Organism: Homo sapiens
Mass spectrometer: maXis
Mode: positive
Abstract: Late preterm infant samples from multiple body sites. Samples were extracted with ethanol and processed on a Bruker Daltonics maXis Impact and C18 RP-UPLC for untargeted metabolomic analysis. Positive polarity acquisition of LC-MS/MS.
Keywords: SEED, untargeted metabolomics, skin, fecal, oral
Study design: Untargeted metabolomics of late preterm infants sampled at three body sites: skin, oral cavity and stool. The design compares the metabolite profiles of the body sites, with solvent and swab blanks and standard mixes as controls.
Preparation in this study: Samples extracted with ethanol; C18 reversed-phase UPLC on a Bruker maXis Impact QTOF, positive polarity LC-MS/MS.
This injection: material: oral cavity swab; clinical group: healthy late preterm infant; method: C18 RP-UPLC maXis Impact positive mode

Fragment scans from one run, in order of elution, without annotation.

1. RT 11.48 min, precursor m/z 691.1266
> 307.1009 41
> 679.4635 41
> 687.1398 156
> 687.4760 999
> 687.8084 818
> 688.1443 409
> 688.4772 149
> 688.8134 40

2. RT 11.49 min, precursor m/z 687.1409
> 117.0920 34
> 175.1341 28
> 313.1999 32
> 351.2272 31
> 380.2469 36
> 389.2518 46
> 409.2711 48
> 438.2899 63
> 438.7910 29
> 447.2933 62
> 467.3112 57
> 496.3340 53
> 505.3374 45
> 525.3549 39
> 563.3787 38
> 621.4218 47
> 679.4605 51
> 687.1404 999

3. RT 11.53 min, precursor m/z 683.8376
> 117.0919 486
> 175.1334 535
> 186.1259 468
> 380.2485 658
> 389.2520 639
> 409.2688 711
> 409.7730 419
> 438.2914 999
> 438.7938 373
> 447.2952 872
> 467.3095 705
> 467.8123 441
> 496.3332 494
> 496.8324 413
> 505.3359 638
> 563.3788 533
> 621.4205 658
> 679.4617 749

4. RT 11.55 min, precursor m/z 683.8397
> 117.0913 739
> 175.1332 414
> 380.2463 673
> 389.2509 628
> 409.2681 927
> 409.7708 435
> 438.2912 999
> 438.7930 348
> 447.2960 747
> 467.3109 756
> 467.8125 348
> 496.3332 701
> 496.8342 345
> 505.3360 766
> 525.3551 484
> 563.3790 609
> 621.4196 775
> 679.4644 663

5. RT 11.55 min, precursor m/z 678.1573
> 117.0917 137
> 175.1331 102
> 313.1994 67
> 337.1066 432
> 365.1378 999
> 366.1396 197
> 371.2436 79
> 380.2489 140
> 389.2562 113
> 438.2915 186
> 447.2942 139
> 467.3141 143
> 467.8155 80
> 496.3322 144
> 505.3365 121
> 525.3533 80
> 525.8544 69
> 563.3762 102

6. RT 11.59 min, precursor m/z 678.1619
> 117.0916 152
> 157.1072 70
> 175.1333 97
> 337.1058 444
> 338.1069 70
> 365.1374 999
> 366.1406 212
> 380.2484 120
> 389.2526 114
> 409.2687 163
> 409.7685 69
> 438.2916 168
> 447.2964 149
> 467.3069 107
> 467.8107 74
> 505.3348 129
> 525.3525 71
> 621.4170 95

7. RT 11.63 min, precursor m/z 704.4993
> 115.0759 48
> 175.1315 71
> 186.1249 68
> 365.1368 999
> 366.1378 136
> 409.2766 43
> 467.3087 50
> 496.3394 49
> 621.4061 42
> 679.4630 56

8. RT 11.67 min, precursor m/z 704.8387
> 117.0897 45
> 273.1925 56
> 351.2251 54
> 365.1376 999
> 366.1429 145
> 380.2510 59
> 389.2578 110
> 409.2682 103
> 438.2891 101
> 445.2755 46
> 447.2952 110
> 467.3177 78
> 467.8067 59
> 525.3571 52
> 525.8597 72
> 563.3820 70
> 621.4174 50
> 679.4599 58

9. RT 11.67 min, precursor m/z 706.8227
> 99.0838 64
> 117.0921 60
> 313.2004 67
> 351.2290 50
> 365.1371 999
> 366.1428 251
> 380.2515 66
> 380.7492 46
> 389.2518 46
> 409.2662 48
> 438.2838 100
> 445.2795 51
> 447.2937 71
> 467.3104 86
> 563.3799 65
> 583.3991 49
> 621.4284 58
> 706.8221 734

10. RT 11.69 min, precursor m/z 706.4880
> 117.0930 46
> 186.1265 52
> 365.1382 662
> 366.1381 136
> 367.1465 37
> 380.2422 57
> 389.2568 46
> 409.2695 74
> 438.2896 41
> 447.2925 55
> 467.3108 46
> 496.3375 83
> 505.3369 43
> 563.3776 39
> 583.3990 57
> 621.4198 40
> 679.4627 56
> 706.4880 999

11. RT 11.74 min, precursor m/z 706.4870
> 117.0903 35
> 365.1370 270
> 366.1407 74
> 380.2481 48
> 389.2526 42
> 409.2691 43
> 409.7701 30
> 438.2889 48
> 438.7904 31
> 447.2936 60
> 467.3127 72
> 467.8134 30
> 496.3332 38
> 505.3354 46
> 563.3743 31
> 621.4160 37
> 679.4648 58
> 706.4861 999

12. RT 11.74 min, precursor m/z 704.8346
> 117.0926 161
> 313.1958 116
> 365.1375 999
> 366.1411 115
> 380.2513 123
> 389.2528 168
> 409.2694 178
> 438.2923 283
> 447.2971 258
> 467.3073 213
> 467.8141 139
> 496.3327 139
> 496.8332 119
> 505.3317 165
> 525.3517 133
> 563.3760 205
> 621.4209 186
> 679.4628 204

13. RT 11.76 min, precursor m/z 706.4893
> 175.1331 35
> 365.1381 168
> 366.1407 41
> 380.2480 40
> 389.2515 35
> 409.2694 50
> 438.2893 32
> 438.7898 25
> 447.2968 51
> 467.3118 66
> 467.8126 34
> 496.3332 52
> 505.3339 33
> 525.3547 34
> 563.3776 37
> 621.4188 43
> 679.4647 55
> 706.4868 999

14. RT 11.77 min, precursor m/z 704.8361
> 117.0906 234
> 175.1342 169
> 186.1251 152
> 351.2260 156
> 365.1377 999
> 380.2466 183
> 389.2520 245
> 409.2679 297
> 438.2914 363
> 438.7910 161
> 447.2954 347
> 467.3131 191
> 467.8118 210
> 496.3336 314
> 505.3358 193
> 563.3752 238
> 621.4189 186
> 679.4622 255

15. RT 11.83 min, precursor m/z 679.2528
> 337.1070 473
> 338.1099 71
> 365.1369 999
> 366.1404 215

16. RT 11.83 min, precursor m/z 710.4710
> 365.1386 264
> 366.1404 85
> 706.4893 148
> 706.8212 999
> 707.1559 723
> 707.4907 327
> 707.8253 101

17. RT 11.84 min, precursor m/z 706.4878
> 117.0902 26
> 351.2258 29
> 365.1369 118
> 380.2491 41
> 389.2503 30
> 409.2694 46
> 438.2911 59
> 447.2919 46
> 467.3129 53
> 496.3333 47
> 496.8344 26
> 505.3353 44
> 525.3536 32
> 554.3729 25
> 563.3754 40
> 621.4197 37
> 679.4647 53
> 706.4868 999

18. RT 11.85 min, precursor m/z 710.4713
> 365.1368 260
> 366.1414 44
> 706.4872 157
> 706.8214 999
> 707.1553 696
> 707.4909 349
> 707.8275 106

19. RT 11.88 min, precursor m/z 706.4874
> 186.1239 22
> 365.1371 85
> 380.2463 31
> 389.2513 32
> 409.2678 37
> 409.7717 24
> 438.2867 36
> 438.7880 22
> 447.2939 54
> 467.3097 49
> 467.8141 25
> 496.3300 31
> 505.3353 39
> 525.3494 29
> 563.3766 29
> 621.4165 28
> 679.4609 41
> 706.4865 999

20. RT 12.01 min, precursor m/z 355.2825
> 355.2826 999

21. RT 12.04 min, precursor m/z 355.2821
> 355.2836 999

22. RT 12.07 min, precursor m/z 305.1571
> 252.9052 102
> 253.9090 74
> 303.1446 101
> 305.1584 999

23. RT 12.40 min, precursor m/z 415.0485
> 105.0332 352
> 149.0603 999
> 150.0644 101
> 150.9839 101
> 195.0106 109
> 212.9858 113
> 230.9965 40
> 239.0013 192
> 257.0110 44
> 283.0272 262
> 284.0268 50
